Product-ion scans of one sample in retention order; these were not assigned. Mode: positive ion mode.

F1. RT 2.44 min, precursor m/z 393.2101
#M/Z	Relative intensity
121.081	7
146.989	6
197.020	9
218.077	7
278.107	7
306.992	12
324.983	15
334.887	11
344.975	6
347.996	8
349.014	13
350.888	6
366.924	7
393.214	100

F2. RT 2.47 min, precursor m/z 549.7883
#M/Z	Relative intensity
110.071	15
163.065	8
169.076	7
175.116	11
254.076	7
262.091	7
296.155	13
308.983	10
324.149	12
341.179	10
520.917	7
533.084	8
547.329	8
549.786	100

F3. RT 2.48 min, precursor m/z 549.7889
#M/Z	Relative intensity
110.070	16
155.107	7
169.076	6
277.150	8
296.151	15
299.111	9
324.144	19
325.147	9
345.015	6
345.053	8
401.274	6
439.159	6
481.249	6
549.789	100

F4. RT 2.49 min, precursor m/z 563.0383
#M/Z	Relative intensity
271.026	10
292.347	11
292.910	9
293.012	100
294.019	19
295.005	32
388.042	7
410.992	11
429.183	11
443.195	11
456.957	7
488.900	10
518.457	11
560.776	13

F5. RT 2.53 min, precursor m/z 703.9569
#M/Z	Relative intensity
84.077	6
126.060	5
186.078	5
201.123	4
204.092	11
247.076	5
274.087	10
292.105	5
293.105	7
602.051	6
608.331	5
643.925	9
644.010	100
645.019	7

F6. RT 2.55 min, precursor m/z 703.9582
#M/Z	Relative intensity
126.055	12
173.129	6
187.073	7
204.083	14
274.046	6
274.077	7
292.096	7
362.892	6
500.860	7
529.881	8
644.010	100
645.004	16
662.975	7
668.861	6

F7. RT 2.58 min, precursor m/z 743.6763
#M/Z	Relative intensity
214.122	11
394.172	10
409.934	10
497.206	17
578.804	17
612.911	10
628.322	16
654.638	19
672.318	10
680.362	12
680.854	13
738.005	15
739.532	10
743.678	100

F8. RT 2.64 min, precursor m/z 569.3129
#M/Z	Relative intensity
134.089	3
188.002	4
266.065	3
297.068	2
347.680	4
376.916	3
391.038	2
437.145	3
443.885	4
448.071	3
452.032	5
537.055	3
566.356	3
569.315	100

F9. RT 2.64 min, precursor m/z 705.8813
#M/Z	Relative intensity
144.082	10
230.070	9
289.008	8
304.972	9
403.013	8
420.231	9
491.261	9
519.778	9
607.671	9
644.013	100
645.011	14
655.592	9
685.925	9
703.903	14

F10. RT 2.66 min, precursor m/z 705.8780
#M/Z	Relative intensity
173.127	11
320.671	6
437.108	7
509.032	7
511.277	6
612.315	13
622.930	8
643.959	6
644.014	100
645.015	19
646.036	11
646.404	6
669.873	6
705.879	8

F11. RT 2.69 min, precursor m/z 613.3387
#M/Z	Relative intensity
209.122	7
272.860	5
352.799	9
387.162	4
406.992	4
435.087	14
439.079	7
439.325	5
521.914	7
535.160	16
562.554	5
588.078	6
611.096	10
613.344	100

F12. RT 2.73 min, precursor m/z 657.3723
#M/Z	Relative intensity
80.946	7
137.061	9
385.010	7
412.812	7
462.813	8
470.200	7
476.998	8
506.411	9
524.000	11
544.918	7
564.512	11
623.121	11
654.362	9
657.365	100

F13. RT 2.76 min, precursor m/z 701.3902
#M/Z	Relative intensity
84.080	5
119.160	5
173.126	5
195.087	5
251.127	5
340.039	5
383.086	5
530.328	5
567.978	5
596.933	6
644.009	100
646.022	6
699.082	9
701.392	74

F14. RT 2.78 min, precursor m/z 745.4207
#M/Z	Relative intensity
124.038	9
130.056	11
135.004	8
166.083	11
431.512	12
511.697	9
526.999	12
563.404	13
573.143	8
579.883	8
644.015	8
690.497	9
743.412	9
745.415	100

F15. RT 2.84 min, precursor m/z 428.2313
#M/Z	Relative intensity
89.059	18
136.051	9
189.048	15
271.080	15
290.033	12
297.127	5
325.094	6
339.041	10
351.030	8
395.456	12
407.286	8
428.232	100

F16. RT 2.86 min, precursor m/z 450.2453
#M/Z	Relative intensity
113.022	4
161.021	6
177.220	3
188.106	10
249.112	4
268.922	5
276.160	7
290.015	8
290.058	4
293.060	4
312.939	4
343.089	3
411.968	6
450.240	100

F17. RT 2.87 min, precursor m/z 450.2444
#M/Z	Relative intensity
133.086	11
158.970	12
186.141	9
251.001	10
260.196	10
269.053	9
276.157	65
307.077	12
322.116	13
323.857	11
324.009	9
349.179	14
383.194	14
450.245	100

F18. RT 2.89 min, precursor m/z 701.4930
#M/Z	Relative intensity
82.946	14
347.163	12
350.233	8
411.087	12
454.802	8
529.547	10
581.863	12
600.812	10
612.484	17
622.245	13
644.016	100
645.023	9
679.360	15
701.502	61

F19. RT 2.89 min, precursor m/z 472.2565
#M/Z	Relative intensity
140.066	8
144.075	11
226.903	7
240.020	7
251.147	8
286.167	9
290.881	6
305.198	6
316.006	5
330.914	7
353.840	6
359.129	7
469.270	5
472.253	100

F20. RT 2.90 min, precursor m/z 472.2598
#M/Z	Relative intensity
133.063	13
133.082	12
183.007	8
265.116	10
277.126	10
279.906	12
293.929	13
296.148	8
299.094	8
300.132	16
346.975	10
352.269	10
413.112	10
472.258	100

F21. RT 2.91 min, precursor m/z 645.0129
#M/Z	Relative intensity
307.200	36
348.995	31
366.914	28
371.144	39
413.287	68
430.294	56
451.906	39
484.722	28
490.970	31
546.985	30
569.897	29
587.199	29
633.470	42
645.010	100

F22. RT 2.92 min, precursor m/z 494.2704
#M/Z	Relative intensity
89.059	18
147.078	10
149.057	20
219.105	12
228.077	9
297.143	13
298.158	12
321.121	23
359.091	9
389.967	10
411.170	12
429.112	10
483.266	10
494.271	100

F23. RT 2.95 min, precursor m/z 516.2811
#M/Z	Relative intensity
90.975	13
175.034	8
182.080	12
188.917	7
202.171	11
232.124	7
241.100	8
254.144	9
283.198	9
337.142	8
339.096	8
343.191	28
399.209	10
516.285	100

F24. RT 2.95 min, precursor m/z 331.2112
#M/Z	Relative intensity
80.978	7
130.888	7
240.092	12
241.100	9
242.103	6
243.115	5
257.127	4
273.124	7
283.106	19
301.120	6
331.209	100

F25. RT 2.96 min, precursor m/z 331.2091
#M/Z	Relative intensity
175.034	8
199.079	7
217.103	10
226.073	5
241.098	9
242.099	8
283.105	15
284.063	9
285.042	5
288.037	8
301.111	9
307.214	7
329.185	7
331.209	100

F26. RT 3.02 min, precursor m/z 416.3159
#M/Z	Relative intensity
137.094	4
194.931	3
215.099	2
230.857	4
285.146	5
299.135	16
330.103	4
331.120	3
337.201	3
337.947	3
355.104	2
377.980	2
408.982	4
416.316	100

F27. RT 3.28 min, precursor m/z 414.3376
#M/Z	Relative intensity
180.098	5
229.079	7
257.919	5
270.905	8
288.916	6
327.968	10
377.058	7
395.221	7
412.322	4
414.338	100

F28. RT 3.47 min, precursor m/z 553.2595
#M/Z	Relative intensity
147.077	10
149.117	10
151.040	18
159.116	13
230.133	11
323.195	25
324.206	18
341.213	100
342.214	43
358.407	10
359.221	13
455.296	14
488.994	11
509.967	10

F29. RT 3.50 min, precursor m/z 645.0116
#M/Z	Relative intensity
136.087	62
314.164	62
415.300	73
437.897	48
439.048	58
484.156	62
500.803	54
514.853	50
530.226	62
578.894	48
612.020	65
615.248	75
622.017	69
645.020	100

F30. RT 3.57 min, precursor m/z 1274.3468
#M/Z	Relative intensity
120.085	42
129.099	47
230.111	63
242.183	64
341.139	73
358.168	65
462.214	45
575.302	51
761.406	71
1079.047	50
1218.259	44
1249.216	44
1262.225	60
1274.339	100

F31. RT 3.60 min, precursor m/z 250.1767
#M/Z	Relative intensity
166.977	6
170.948	4
205.127	6
250.178	100

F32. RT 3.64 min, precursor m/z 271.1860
#M/Z	Relative intensity
99.985	60
151.077	62
158.959	60
192.917	47
195.134	71
229.076	100
229.139	84
241.193	69
255.117	69
255.199	49
264.953	56

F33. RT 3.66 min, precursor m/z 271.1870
#M/Z	Relative intensity
151.145	9
171.038	4
199.997	5
202.043	4
207.040	5
252.192	4
255.142	5
271.188	100

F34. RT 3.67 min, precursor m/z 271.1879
#M/Z	Relative intensity
135.044	20
136.048	14
137.019	17
156.012	13
161.012	10
171.039	16
201.052	94
234.150	17
252.161	14
252.206	26
255.158	16
271.186	100

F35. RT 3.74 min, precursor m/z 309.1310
#M/Z	Relative intensity
81.071	7
175.110	5
217.074	7
217.144	5
229.072	5
233.271	5
236.854	6
259.098	6
307.088	5
307.136	11
307.199	5
309.131	100

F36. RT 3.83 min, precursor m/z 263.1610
#M/Z	Relative intensity
130.987	5
165.087	7
188.054	18
219.124	5
255.090	8
263.163	100

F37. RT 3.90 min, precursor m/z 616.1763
#M/Z	Relative intensity
225.931	33
228.909	22
269.937	29
303.142	20
333.206	36
351.957	23
369.069	20
415.179	18
515.843	20
540.013	30
555.048	21
557.154	24
569.393	19
616.179	100

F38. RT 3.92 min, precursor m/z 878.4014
#M/Z	Relative intensity
308.126	100
309.129	19
310.135	2
326.135	9
327.144	2
593.262	19
594.269	8

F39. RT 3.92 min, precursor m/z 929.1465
#M/Z	Relative intensity
229.120	9
308.124	100
309.134	22
326.130	11
333.212	9
510.359	8
536.276	8
644.016	64
645.025	18
649.253	10
829.745	16
909.990	17
924.373	12
926.447	9

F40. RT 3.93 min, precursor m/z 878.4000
#M/Z	Relative intensity
308.126	100
309.128	23
326.136	12
593.262	25
594.276	9

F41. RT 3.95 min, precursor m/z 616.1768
#M/Z	Relative intensity
138.968	4
271.937	4
340.854	4
352.943	4
413.973	4
419.022	5
447.286	4
475.991	5
482.125	4
498.146	6
557.164	18
606.212	5
614.182	9
616.174	100

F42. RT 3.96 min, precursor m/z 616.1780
#M/Z	Relative intensity
290.927	5
331.960	4
393.966	4
413.969	5
475.994	4
477.989	5
498.149	6
499.150	5
540.004	5
557.163	15
558.016	4
558.171	10
614.177	15
616.177	100

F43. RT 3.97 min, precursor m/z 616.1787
#M/Z	Relative intensity
227.173	3
227.987	3
269.937	4
333.144	3
373.967	4
395.975	4
480.228	4
498.175	4
524.150	4
557.166	19
601.164	5
614.136	4
614.177	8
616.177	100

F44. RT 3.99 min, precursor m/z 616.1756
#M/Z	Relative intensity
227.946	4
291.946	4
307.155	4
317.112	4
322.052	3
351.954	5
364.111	4
393.980	4
557.164	9
558.173	5
593.765	4
598.093	4
614.209	5
616.174	100

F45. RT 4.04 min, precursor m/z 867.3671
#M/Z	Relative intensity
217.139	12
222.962	12
257.185	11
281.162	14
438.198	12
453.169	100
454.018	11
454.169	55
455.173	24
456.151	11
714.288	14
769.454	15
808.439	11
864.063	16

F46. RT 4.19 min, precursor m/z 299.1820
#M/Z	Relative intensity
119.085	8
121.105	6
122.988	8
135.080	6
155.108	8
212.101	8
241.072	8
242.131	8
256.929	5
299.181	100

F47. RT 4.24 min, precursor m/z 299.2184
#M/Z	Relative intensity
128.977	4
151.075	3
261.219	3
263.199	2
297.099	3
299.220	100

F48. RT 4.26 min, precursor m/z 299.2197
#M/Z	Relative intensity
95.080	4
137.128	4
213.005	4
235.207	4
243.027	2
256.808	2
263.197	4
280.232	3
282.276	3
283.173	3
283.258	4
299.218	100

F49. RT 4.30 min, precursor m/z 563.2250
#M/Z	Relative intensity
248.976	3
328.790	3
331.076	3
343.197	6
344.207	4
387.190	100
388.199	26
389.195	4
402.189	4
406.198	5
406.813	4
519.219	3
553.539	3
563.226	24

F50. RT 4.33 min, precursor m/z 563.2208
#M/Z	Relative intensity
221.006	14
267.122	5
367.160	5
387.147	10
387.190	100
388.190	22
389.196	5
399.154	4
406.214	6
415.179	6
465.189	5
527.549	6
536.082	4
563.223	24

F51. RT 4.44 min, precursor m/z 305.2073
#M/Z	Relative intensity
111.115	11
263.154	7
300.173	5
305.208	100

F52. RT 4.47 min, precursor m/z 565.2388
#M/Z	Relative intensity
310.315	9
377.251	7
389.204	100
390.207	21
390.849	9
391.224	7
448.250	9
475.210	7
478.289	13
526.268	7
533.016	8
542.164	7
563.041	7
565.242	20

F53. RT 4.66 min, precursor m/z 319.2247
#M/Z	Relative intensity
318.032	5
318.299	8
319.192	15
319.224	100
319.295	8

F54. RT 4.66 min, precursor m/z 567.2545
#M/Z	Relative intensity
80.951	7
266.072	9
293.207	7
311.134	7
354.297	6
391.221	100
392.220	37
393.229	10
427.225	9
443.147	7
467.405	10
527.063	7
529.086	7
567.251	27

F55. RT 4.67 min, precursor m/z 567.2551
#M/Z	Relative intensity
293.208	5
311.313	4
391.184	10
391.223	100
392.224	18
393.229	17
403.208	5
448.306	5
490.854	5
505.165	4
508.691	4
530.316	4
534.331	4
565.559	9

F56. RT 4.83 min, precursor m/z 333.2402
#M/Z	Relative intensity
95.083	10
198.989	6
240.267	6
241.118	6
249.868	4
253.193	4
254.112	5
293.200	3
331.179	7
331.223	3
333.241	100

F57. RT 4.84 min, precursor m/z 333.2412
#M/Z	Relative intensity
83.021	9
97.060	13
240.196	8
289.165	9
295.860	8
298.134	8
318.768	8
333.243	100

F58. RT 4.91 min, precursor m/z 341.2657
#M/Z	Relative intensity
135.115	7
233.223	9
280.259	10
289.192	11
301.077	9
316.942	13
322.263	5
341.268	100

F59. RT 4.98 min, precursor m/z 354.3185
#M/Z	Relative intensity
95.012	8
113.081	9
114.081	14
158.965	14
206.195	8
283.246	8
295.281	8
298.204	7
313.293	36
314.294	14
331.301	100
331.999	7
332.308	16
345.333	8

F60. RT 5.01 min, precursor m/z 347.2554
#M/Z	Relative intensity
80.949	7
175.004	5
303.926	7
304.279	8
305.030	5
313.290	6
324.817	5
345.223	4
347.258	100

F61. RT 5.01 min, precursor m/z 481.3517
#M/Z	Relative intensity
147.077	14
167.107	14
169.803	14
171.137	11
221.077	12
261.260	21
279.226	20
322.275	12
339.244	16
369.315	12
393.354	14
427.333	13
443.936	13
481.352	100

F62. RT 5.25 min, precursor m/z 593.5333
#M/Z	Relative intensity
163.147	5
171.085	5
190.166	8
245.223	12
249.188	6
353.275	6
495.341	5
502.303	6
575.527	28
576.523	35
577.550	9
579.341	6
590.456	6
593.531	100

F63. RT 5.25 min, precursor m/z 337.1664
#M/Z	Relative intensity
175.996	17
179.035	30
183.028	26
187.007	26
189.008	39
203.021	21
209.009	16
211.025	15
225.040	29
227.055	24
241.054	17
295.127	16
335.162	19
337.167	100

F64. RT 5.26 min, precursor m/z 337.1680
#M/Z	Relative intensity
168.044	18
169.032	23
170.989	14
174.988	17
184.988	25
199.001	35
199.024	21
203.020	25
225.042	22
251.053	14
255.060	14
273.096	14
335.162	34
337.166	100

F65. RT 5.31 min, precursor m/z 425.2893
#M/Z	Relative intensity
100.074	8
143.083	7
170.962	6
181.045	6
290.287	5
306.254	8
387.246	5
401.961	5
405.008	6
406.336	5
409.352	8
423.230	6
423.283	7
425.286	100

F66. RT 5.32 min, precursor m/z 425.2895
#M/Z	Relative intensity
122.103	7
123.048	7
129.092	6
142.157	6
231.174	8
233.195	7
244.828	6
370.333	7
387.327	18
389.347	15
407.344	7
409.227	7
422.168	6
425.286	100

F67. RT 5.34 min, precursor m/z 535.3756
#M/Z	Relative intensity
153.956	23
157.122	21
283.185	32
339.249	44
340.248	22
347.293	30
375.274	19
375.381	22
407.312	18
467.396	19
482.373	19
501.410	29
521.418	24
533.382	100

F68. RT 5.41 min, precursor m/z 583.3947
#M/Z	Relative intensity
108.083	23
274.272	42
281.241	32
299.131	21
404.943	22
405.184	24
472.217	20
523.327	25
562.490	21
565.389	100
566.388	48
580.055	27
581.269	29
583.390	61

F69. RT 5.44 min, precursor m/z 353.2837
#M/Z	Relative intensity
95.016	20
101.040	12
107.084	10
108.054	13
111.062	10
117.076	10
147.076	12
227.130	10
245.243	11
313.298	51
314.309	18
324.723	11
331.301	100
349.316	10

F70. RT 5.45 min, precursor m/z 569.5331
#M/Z	Relative intensity
80.948	5
83.088	4
165.089	4
299.233	5
306.182	4
310.129	4
311.308	5
405.372	4
528.301	4
535.337	5
551.530	5
566.641	4
567.407	7
569.534	100

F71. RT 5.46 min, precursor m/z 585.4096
#M/Z	Relative intensity
111.120	8
164.977	7
188.830	8
190.113	6
209.103	7
262.221	7
274.936	7
285.144	10
361.231	100
362.204	8
362.233	24
450.116	7
488.820	7
585.412	62

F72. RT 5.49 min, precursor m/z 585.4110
#M/Z	Relative intensity
140.073	4
289.181	3
299.139	3
305.244	5
333.194	3
337.237	3
339.241	4
361.233	100
362.239	37
363.244	5
469.336	3
583.254	4
583.409	9
585.411	94

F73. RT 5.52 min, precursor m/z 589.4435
#M/Z	Relative intensity
98.060	3
237.046	3
271.175	4
289.219	3
339.250	12
361.234	7
362.241	4
369.207	4
431.226	4
573.452	5
586.405	7
587.423	6
587.550	100
589.448	34

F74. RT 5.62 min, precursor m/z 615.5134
#M/Z	Relative intensity
97.101	29
281.252	59
282.251	22
293.144	28
295.227	27
299.249	34
335.210	42
337.221	37
339.237	22
494.084	24
495.332	28
599.470	25
613.356	25
613.450	100

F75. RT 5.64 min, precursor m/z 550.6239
#M/Z	Relative intensity
174.135	9
209.081	8
233.108	8
373.324	8
375.318	9
421.336	10
427.145	12
466.330	9
497.427	9
507.436	9
511.418	9
515.330	10
547.424	12
550.630	100

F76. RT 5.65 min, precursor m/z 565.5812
#M/Z	Relative intensity
206.113	9
281.296	41
282.280	35
283.278	13
299.308	21
309.324	20
310.278	10
310.313	54
311.306	9
327.339	16
328.346	8
339.252	17
527.697	9
563.428	100

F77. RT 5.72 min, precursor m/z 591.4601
#M/Z	Relative intensity
137.096	12
151.113	13
279.234	17
403.359	10
405.373	10
557.451	12
558.459	10
559.477	24
575.468	22
577.474	13
588.553	44
589.447	26
589.486	11
591.463	100

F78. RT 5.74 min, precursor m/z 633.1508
#M/Z	Relative intensity
183.099	2
223.024	3
224.125	2
268.995	2
299.066	3
355.070	2
357.068	3
372.097	4
373.100	7
374.103	3
397.182	2
431.088	3
631.459	6
633.153	100

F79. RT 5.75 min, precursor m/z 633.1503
#M/Z	Relative intensity
223.062	6
331.100	6
332.104	7
343.100	6
357.064	9
372.102	4
373.097	14
374.101	4
447.114	4
630.220	5
631.243	4
631.447	3
631.518	4
633.152	100

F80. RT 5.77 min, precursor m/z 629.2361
#M/Z	Relative intensity
224.070	7
299.068	5
299.117	6
331.103	100
332.108	28
332.185	4
343.100	59
344.104	5
371.103	7
373.341	5
445.114	5
627.273	5
627.422	7
629.236	62

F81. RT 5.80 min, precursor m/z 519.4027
#M/Z	Relative intensity
111.116	5
155.062	4
181.080	5
235.171	4
239.162	100
240.165	14
241.163	6
303.231	17
304.236	4
378.271	6
407.330	5
505.422	5
517.386	13
519.406	78

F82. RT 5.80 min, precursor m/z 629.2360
#M/Z	Relative intensity
199.032	5
274.074	5
299.138	8
331.103	100
332.102	12
343.106	23
344.101	9
346.013	5
355.059	4
447.119	5
503.249	4
565.510	5
627.464	5
629.238	39

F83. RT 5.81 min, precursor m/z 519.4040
#M/Z	Relative intensity
197.076	7
233.224	6
239.162	100
240.163	9
301.276	7
303.229	35
304.237	9
360.279	9
377.266	10
503.410	10
504.431	9
517.323	13
517.388	16
519.404	78

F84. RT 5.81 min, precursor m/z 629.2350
#M/Z	Relative intensity
80.945	6
111.080	7
121.012	6
299.118	8
331.104	100
332.109	10
343.103	44
347.168	7
355.066	9
377.333	6
392.200	7
491.450	8
525.245	6
629.236	63

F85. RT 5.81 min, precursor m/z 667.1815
#M/Z	Relative intensity
283.037	16
332.099	26
332.303	13
338.817	12
489.773	14
630.239	14
631.167	100
631.242	13
632.162	14
633.175	22
643.595	16
663.161	14
665.440	25
667.180	22

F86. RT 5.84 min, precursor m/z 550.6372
#M/Z	Relative intensity
83.084	51
89.056	58
178.063	60
190.902	54
258.844	54
274.273	56
299.348	75
467.432	46
487.416	64
499.447	47
516.464	47
532.448	51
533.437	61
548.437	100

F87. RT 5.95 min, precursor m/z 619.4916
#M/Z	Relative intensity
311.945	3
331.953	5
337.234	4
339.251	25
340.256	7
413.978	3
455.987	5
475.990	3
477.986	6
540.004	32
541.002	4
558.012	8
617.477	24
619.491	100

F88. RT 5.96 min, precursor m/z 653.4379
#M/Z	Relative intensity
227.024	8
242.944	10
251.033	8
263.232	14
273.226	8
299.261	8
355.148	11
360.321	9
371.160	12
373.178	11
389.189	24
391.198	100
393.191	20
651.416	8

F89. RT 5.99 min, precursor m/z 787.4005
#M/Z	Relative intensity
240.130	7
284.924	7
371.771	11
499.195	8
530.846	9
619.492	100
620.488	43
621.491	14
641.478	12
643.468	7
747.488	8
767.305	9
783.204	9
785.584	8

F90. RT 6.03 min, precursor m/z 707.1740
#M/Z	Relative intensity
99.078	7
225.060	8
276.873	8
282.055	8
284.816	7
294.129	8
305.101	9
360.395	8
377.725	8
515.019	7
528.633	8
670.451	7
705.020	7
707.170	100

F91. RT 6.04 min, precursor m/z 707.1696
#M/Z	Relative intensity
149.045	4
300.088	3
355.075	3
356.069	4
357.066	4
361.013	3
371.105	5
373.099	6
374.102	6
430.090	3
447.122	8
703.460	3
705.409	3
707.167	100

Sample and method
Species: Homo sapiens
MS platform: maXis
Preparation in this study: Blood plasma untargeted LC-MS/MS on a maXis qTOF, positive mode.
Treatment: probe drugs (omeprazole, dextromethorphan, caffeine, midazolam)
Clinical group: after antibiotics
Method: LC-MS/MS positive mode maXis
Material: blood plasma
Time: 030 min after dosing
Dataset: INN - Drug Metabolism Blood
MassIVE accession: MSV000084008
